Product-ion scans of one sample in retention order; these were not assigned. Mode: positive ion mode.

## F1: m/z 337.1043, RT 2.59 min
strong (>30%): 337.1057
medium (5-30%): 326.9099 319.2827 297.9183 296.0294 282.0731 270.0479 235.0188 206.9870 197.0167 183.1367 176.0477 172.9902 163.0135 152.8635
weak (<5%): 212.8672 164.8676

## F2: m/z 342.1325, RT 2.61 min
strong (>30%): 342.1315 310.1088 282.0726
medium (5-30%): 312.0993 311.1014 299.1690 296.0831 296.0351 289.9609 282.9452 275.9442 265.0820 240.0712 238.0867 211.1082 210.0877 198.0953 194.0820 182.0565 180.0766 167.1001 156.9536

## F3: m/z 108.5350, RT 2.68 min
strong (>30%): 98.5116
medium (5-30%): 107.0198 97.5146 97.0045 96.5112 96.0071 89.5056

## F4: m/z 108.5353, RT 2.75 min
strong (>30%): 97.0283 96.0081 95.0115 87.0035

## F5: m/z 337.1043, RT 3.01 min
strong (>30%): 337.1024
medium (5-30%): 331.2062 319.2218 301.9627 284.8940 273.0951 263.2359 194.9994 190.0523 184.8757 184.0033 163.1185 162.0620 157.0813 156.0763 155.0614 154.0631 150.0557 148.0524 138.0540 129.9875 126.0676

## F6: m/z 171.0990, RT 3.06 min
strong (>30%): 171.0987 148.0167
medium (5-30%): 168.0529 168.0149 167.9281 165.9796 165.0087 159.0509 156.1087 125.9761 123.1157
weak (<5%): 151.9416 129.0533 118.9708

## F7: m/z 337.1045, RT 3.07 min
strong (>30%): 337.1054
medium (5-30%): 333.3208 321.1042 315.1523 313.0128 296.8707 286.0237 265.8024 263.8802 261.1082 260.9367 254.0476 215.0181 212.9311 201.0275 197.9758 195.0388 186.9441 176.9411 155.0704 111.1150 90.0660

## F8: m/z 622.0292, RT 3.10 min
strong (>30%): 622.0289 311.0817
medium (5-30%): 540.0056 312.0843
weak (<5%): 558.0190 477.9880 475.9901 455.9833 413.9737 393.9731 351.9614 331.9513 313.0821 287.9447 245.9354 243.9416 156.0751 156.0112

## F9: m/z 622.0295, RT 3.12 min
strong (>30%): 622.0298 311.0807
medium (5-30%): 313.0808 312.0839 156.0753 156.0093

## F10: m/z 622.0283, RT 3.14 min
strong (>30%): 622.0287 311.0805
medium (5-30%): 540.0053 312.0823
weak (<5%): 558.0152 477.9920 475.9904 393.9687 331.9539 313.0786 290.9269 289.9441 287.9483 274.9314 156.0758 156.0113

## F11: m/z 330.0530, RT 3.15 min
strong (>30%): 330.0543
medium (5-30%): 328.1387 311.0871 282.8759 256.0750 231.0211 225.0846 221.0302 204.9730 201.0428 197.9552 185.0147 177.0575 158.0542 156.0814 156.0094 149.0612 149.0367 145.0465 108.0460 105.0338 92.0489

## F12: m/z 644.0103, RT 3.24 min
strong (>30%): 644.0121
medium (5-30%): 641.0034 618.0381 604.7162 601.4888 582.0216 544.7811 520.8220 512.7650 512.5514 505.4680 487.7922 430.9907 426.0237 394.9006 384.8418 378.9935 337.1008 220.9449 176.9287 173.0806 135.0028

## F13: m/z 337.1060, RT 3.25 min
strong (>30%): 337.1065
medium (5-30%): 313.3896 296.0276 294.9563 294.9303 272.1529 266.9796 257.9322 152.1466
weak (<5%): 332.9023 312.0380 308.9563 295.0468 291.1520 285.0772 284.8706 255.8445 231.0171 214.8658 190.8933 146.9941 124.9565

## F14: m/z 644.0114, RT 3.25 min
strong (>30%): 644.0130
medium (5-30%): 641.5293 640.9681 591.1521 586.0198 561.5358 533.0223 520.9604 515.4434 512.1337 483.2660 458.4250 438.9851 400.9289 350.0992 332.9318 326.9784 321.0776 296.0032 283.0781 279.9559 252.0908

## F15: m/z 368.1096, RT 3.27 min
strong (>30%): 368.1113 350.1016
medium (5-30%): 362.2437 358.9378 355.2626 352.1210 351.0367 340.0739 330.1478 326.9331 319.8925 307.9871 301.0928 270.2411 269.9344 265.9397 263.7121 227.9772 214.9425 204.9734 194.9645 193.1387

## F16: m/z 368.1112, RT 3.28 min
strong (>30%): 368.1112 350.0938
medium (5-30%): 353.2929 351.9655 351.1206 349.3304 344.9925 331.9302 320.0177 317.1915 316.9513 309.9925 307.0099 296.1162 287.9949 280.9616 266.0335 198.8894 189.0473 187.1510 186.9660 183.1410

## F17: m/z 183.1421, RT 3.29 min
strong (>30%): 183.1460 159.9680 141.9581
medium (5-30%): 179.0577 178.9724 177.9752 170.9421 170.0033 167.9883 165.0731 163.7943 162.2094 160.9909 160.9700 157.1429 156.1385 145.0170 142.9576 141.9272 113.9649 97.9727

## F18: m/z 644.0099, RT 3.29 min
strong (>30%): 640.9976 617.9672 604.0029 595.3159 584.4830 583.5897 558.4991 548.3831 541.0135 540.0265 518.8295 513.3276 487.1251 450.9283 450.0015 432.9997 404.9814 399.0065 376.9387 240.0916 184.1287 162.0058

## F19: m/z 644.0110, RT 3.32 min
strong (>30%): 644.0194
medium (5-30%): 641.2734 641.0118 627.7983 602.0233 599.1865 595.8235 521.0198 488.9445 466.9081 455.9802 454.8058 443.8315 411.0705 337.0890 336.8411 312.0396 287.9960 260.7990 223.9556 200.8704 166.0909

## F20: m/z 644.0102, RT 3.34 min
strong (>30%): 644.0106
medium (5-30%): 640.9780 617.0495 599.2220 583.0135 568.6591 563.8486 510.9503 508.2850 455.9968 450.3342 448.8457 392.1996 367.9845 362.3303 346.7934 292.9132 289.9313 248.9752 199.0240 169.0518 80.9447

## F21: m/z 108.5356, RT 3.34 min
strong (>30%): 107.0231 96.0090 90.9040 87.0034
medium (5-30%): 87.1197

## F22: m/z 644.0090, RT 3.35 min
strong (>30%): 644.0107
medium (5-30%): 640.9825 609.1303 595.9703 589.8663 586.0161 532.9479 526.8613 511.0089 454.9651 435.7798 365.9320 340.9737 318.8682 310.1048 265.9976 205.0805 185.0433 136.0612
weak (<5%): 434.0993 386.7928 233.0817

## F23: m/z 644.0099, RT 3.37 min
strong (>30%): 644.0083
medium (5-30%): 631.0624 602.9742 602.0190 601.2812 576.2923 555.4416 554.9815 554.6412 509.1615 492.7967 457.8661 440.9609 377.8620 363.2750 332.9674 312.9371 297.8669 227.9124 192.8859 120.0844 117.0389

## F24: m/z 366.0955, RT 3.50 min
strong (>30%): 366.0937
medium (5-30%): 362.6907 358.9148 351.8161 320.0955 293.9894 284.9312 280.9927 273.0305 259.9113 252.7327 246.9283 238.8486 237.9746 225.0303 217.2014 215.0652 177.9335 148.8944 145.0006 132.9691 123.1178

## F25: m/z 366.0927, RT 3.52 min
strong (>30%): 366.0938
medium (5-30%): 342.1054 341.2555 329.1840 324.9577 305.1180 298.1072 296.0240 292.9768 286.8643 280.9687 270.8964 270.0595 236.9234 225.1004 207.2119
weak (<5%): 261.9286

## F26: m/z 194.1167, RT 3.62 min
strong (>30%): 194.1203
medium (5-30%): 183.0145 172.9916 169.9477 169.9211 166.9996 163.0376 158.0151 135.0463 133.0609
weak (<5%): 153.1312

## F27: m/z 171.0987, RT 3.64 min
strong (>30%): 171.0984
medium (5-30%): 154.1209 150.0132 149.9499 119.0226
weak (<5%): 165.0028 162.0040 159.0504 131.9312

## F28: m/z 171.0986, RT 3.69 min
strong (>30%): 171.0981
medium (5-30%): 165.0060 153.0703 148.0195 132.0005 131.9233 125.0624 124.9837 122.0189 119.0864 102.0541
weak (<5%): 147.9892 140.0188 130.0081 84.9624

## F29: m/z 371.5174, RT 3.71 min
strong (>30%): 369.0154 365.0253 360.0095 357.9997 355.9555 349.0222 344.8990 341.9161 339.0075 335.1709 330.9388 328.9392 311.9322 295.9976 278.8995 252.9465 251.0423 247.9018 246.8990 244.8540 182.9994 101.0695

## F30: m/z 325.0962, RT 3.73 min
strong (>30%): 325.0965
medium (5-30%): 323.2136 323.1501 322.9117 320.9075 318.6615 304.1146 282.9728 268.0524 266.9216 265.0187 260.1068 247.0078 236.8542 234.9528 223.0171 218.9838 170.0954 166.1590 156.0112 142.0606 106.0514

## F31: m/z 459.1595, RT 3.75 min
strong (>30%): 459.1633
medium (5-30%): 441.9679 437.7255 435.9388 416.9290 405.3724 403.0260 398.9033 390.8181 375.0152 366.9771 357.9246 342.9570 338.8492 322.8532 314.2020 291.0421 283.0756 196.8563 192.8915 149.0110 123.1140

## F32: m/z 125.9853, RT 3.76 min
strong (>30%): 84.9588
medium (5-30%): 113.0271 102.9690 100.9860 97.0166

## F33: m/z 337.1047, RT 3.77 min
strong (>30%): 337.1077
medium (5-30%): 327.1119 319.2886 319.1740 303.9267 301.0581 300.9323 291.9633 278.9908 277.0266 273.0452 255.0918 247.9910 239.9744 222.1204 216.0885 192.8896 192.1019 156.9798 135.0795 92.0620 81.0695

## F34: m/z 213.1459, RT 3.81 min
strong (>30%): 213.1453 143.9972
medium (5-30%): 209.0759 185.0165 172.9578 169.9909 167.0088 162.0056 161.9912 155.0030 149.9385 135.0025 131.9258 125.9818 84.9567

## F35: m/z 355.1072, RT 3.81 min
strong (>30%): 355.1044 323.0843 305.0685 259.1160
medium (5-30%): 331.0089 324.9900 306.0732 306.0222 278.9617 260.1078 257.1030 248.0269 244.9103 244.0951 243.0772 230.9586 225.0505 200.0818 199.0932 187.0819 186.0728 168.0757

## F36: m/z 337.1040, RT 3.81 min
strong (>30%): 337.1039
medium (5-30%): 332.8660 322.9198 306.9882 294.9665 291.0572 286.9520 283.0856 281.9355 265.0738 253.2155 247.9673 243.0532 239.8411 213.1510 201.0097 188.9587 157.0560 145.0490
weak (<5%): 209.1277

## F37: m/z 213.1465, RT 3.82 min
strong (>30%): 213.1451
medium (5-30%): 189.0136 164.0027 162.0012 144.0009
weak (<5%): 200.0959 195.1242 189.9997 188.9883 172.9633 168.9818 150.9033 148.9757 144.9787 144.1251 131.9289 125.9878 102.9690

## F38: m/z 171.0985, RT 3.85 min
strong (>30%): 171.0972
medium (5-30%): 166.0054 165.0085 152.1128 150.0143 148.0169 134.9658 129.9913 128.0502 95.0477 88.9453 84.9588

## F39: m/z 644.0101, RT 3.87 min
strong (>30%): 644.0070
medium (5-30%): 641.0017 617.9731 601.9518 587.2985 585.9785 556.8887 553.3828 540.0837 522.1168 514.8996 488.8873 487.1063 480.8032 456.9319 441.3155 384.2522 342.9032 332.1531 242.9398 175.0327 125.9865

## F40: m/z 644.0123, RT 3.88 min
strong (>30%): 644.0061
medium (5-30%): 635.1917 631.2905 621.0878 618.5602 615.1593 595.7766 580.8736 576.9437 562.0299 535.9747 473.0983 459.1371 433.8930 417.4000 363.1381 338.0376 336.4139 321.9310 313.9421 295.1036 209.1156

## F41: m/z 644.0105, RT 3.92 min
strong (>30%): 644.0095
medium (5-30%): 632.8741 603.4222 597.4893 593.5749 582.4833 550.8271 548.7635 540.4139 530.9798 510.9973 477.0956 455.6696 439.1961 424.9080 369.9294 304.9564 294.9146 242.8284 236.9941 197.0481 135.0004

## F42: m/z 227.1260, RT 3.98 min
strong (>30%): 227.1256
medium (5-30%): 205.0194 204.9735 203.1096 187.9319 186.9830 186.8461 183.1524 179.9551 162.9977 150.9951 113.9638

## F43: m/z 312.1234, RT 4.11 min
strong (>30%): 312.1267
medium (5-30%): 291.0115 285.0966 281.9612 277.9664 274.0639 267.0858 266.0698 253.9473 240.0927 230.8864 229.2190 212.0646 210.0952 194.9267 185.1117 185.0776 168.0815 149.9635 149.0622 97.1008 81.0764

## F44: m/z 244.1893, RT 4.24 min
strong (>30%): 226.1795 223.0681
medium (5-30%): 244.1885 240.0918 237.9684 228.2374 228.1887 227.1859 226.9687 226.2364 226.1302 218.9644 202.0793 198.0426 88.0773 81.0675 76.0723

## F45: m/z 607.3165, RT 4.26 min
strong (>30%): 278.1893
medium (5-30%): 279.1928 233.1319

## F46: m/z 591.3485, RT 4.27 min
strong (>30%): 278.1898
medium (5-30%): 279.1938 233.1324

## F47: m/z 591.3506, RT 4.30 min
strong (>30%): 278.1904
medium (5-30%): 279.1942 233.1316
weak (<5%): 191.0843

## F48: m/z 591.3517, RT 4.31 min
strong (>30%): 278.1900
medium (5-30%): 279.1939 233.1325

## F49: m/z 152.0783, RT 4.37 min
strong (>30%): 152.0769 138.0645 129.0605 109.0582
medium (5-30%): 150.0772 146.0365 142.9801 140.9867 137.0577 130.0319 114.0370 110.0689 108.0343 83.0600

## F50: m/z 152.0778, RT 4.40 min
strong (>30%): 152.0778 129.0613 128.0240 114.0376 113.9555 107.0236 106.9884 101.0336
medium (5-30%): 139.9770

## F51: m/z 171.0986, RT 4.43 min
strong (>30%): 171.0983
medium (5-30%): 167.9910 150.0148 140.0537 132.0356 131.9724
weak (<5%): 167.0811 157.9866 146.9948 140.0318 132.0022 131.9222 129.9914 117.0128 106.9594

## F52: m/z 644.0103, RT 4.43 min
strong (>30%): 644.0149
medium (5-30%): 641.0074 623.2466 622.0273 613.8287 574.7945 563.9886 532.9390 496.4088 469.2230 442.8117 427.0101 399.6701 371.4278 367.1939 358.8333 288.9607 271.1070 252.9905 215.0099 211.9285 139.0655

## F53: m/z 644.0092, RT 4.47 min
strong (>30%): 644.0086
medium (5-30%): 641.2890 603.0137 579.7374 569.3874 563.0249 551.0136 541.0125 514.9362 512.9557 497.8973 481.2580 459.9324 450.8126 448.8496 425.9632 424.9375 393.8853 372.9178 340.9194 257.1325 245.1680

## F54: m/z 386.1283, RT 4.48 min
strong (>30%): 386.1271 229.1084
medium (5-30%): 357.0023 342.0256 337.9495 303.1901 294.0734 250.9334 231.1187 230.1093 227.0219 200.9857 198.0877 108.0425
weak (<5%): 363.8576 358.2889 355.3798 343.1796 252.1264 232.1068 212.9360 173.0688

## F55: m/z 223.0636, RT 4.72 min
strong (>30%): 223.0627
medium (5-30%): 216.9719 215.0233 210.0060 209.0093 207.0336 197.9988 191.0171 177.9755 165.1720 165.0949 161.0359 159.9664 151.0018 149.9381 127.0196
weak (<5%): 195.0160

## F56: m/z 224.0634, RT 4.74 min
strong (>30%): 224.0607 210.0135 209.0149 207.0305
medium (5-30%): 215.9782 211.0123 186.0582 167.0639 160.9132 152.0239 143.9492

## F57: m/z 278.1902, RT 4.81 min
strong (>30%): 278.1896 259.1698
medium (5-30%): 261.1646 234.1334 233.1339 231.1744 218.1119 191.0810 155.0835
weak (<5%): 274.9137 246.9978 243.1252 217.0952 196.8528 190.0720 141.0892 121.9900 83.0804

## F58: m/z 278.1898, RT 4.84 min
strong (>30%): 278.1890 233.1361
medium (5-30%): 261.1714 259.1713 251.0861 218.1166 212.8731 205.0961 205.0691 204.0394 203.0876 201.0518 194.8589 193.0076 179.0877 177.9580 175.0728 165.1540 155.0790 141.0650 112.9336 85.0975

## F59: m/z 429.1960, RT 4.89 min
strong (>30%): 429.1953 186.0928
medium (5-30%): 258.1476 245.1797 244.1660 242.1513 204.0373 185.0831 173.0820 172.0749
weak (<5%): 406.0276 359.1189 308.9022 259.1501 238.9007 220.9608 214.0886 197.1073 187.0930 186.0288 174.0848 173.0148

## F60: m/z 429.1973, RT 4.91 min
strong (>30%): 429.1969
medium (5-30%): 258.1516 244.1691 242.1573 173.0834
weak (<5%): 427.2627 405.9074 387.1286 245.1700 244.2416 243.1609 240.1440 215.1627 204.0380 187.0924 186.0910 186.0335 185.0810 172.0742 171.1046 169.9955 124.0859

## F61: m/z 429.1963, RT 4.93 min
strong (>30%): 429.1937
medium (5-30%): 420.1672 404.9652 397.9047 373.3673 359.9223 359.1136 349.1232 330.1497 302.9193 297.1022 293.1132 258.1479 243.1618 242.1512 242.1278 204.9239 202.1041 186.0867 185.0824 173.0853 172.0705

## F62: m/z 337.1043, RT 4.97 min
strong (>30%): 337.1035
medium (5-30%): 332.2196 302.0819 291.0312 280.9935 272.0462 249.0854 231.1319 221.0665 188.9148 164.9159 145.0431 134.9982 130.9987
weak (<5%): 323.0533 321.0774 293.0240 284.9940 252.1212 248.8446 165.0078 121.0937

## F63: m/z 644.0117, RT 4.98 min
strong (>30%): 644.0084
medium (5-30%): 641.6322 622.8777 622.0151 618.0667 589.6961 556.4206 552.0152 533.9135 523.0208 486.6920 472.7993 441.0322 435.8246 423.0103 375.9615 340.8901 339.2142 324.9712 223.9866 105.0334 80.9405

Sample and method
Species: Homo sapiens
MS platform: maXis
Study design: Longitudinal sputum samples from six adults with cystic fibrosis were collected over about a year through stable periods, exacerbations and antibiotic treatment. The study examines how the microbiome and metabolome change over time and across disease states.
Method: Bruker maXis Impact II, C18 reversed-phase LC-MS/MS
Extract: ethyl acetate and methanol
Material: sputum
Clinical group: cystic fibrosis
Title: Longitudinal CF Sputum Samples
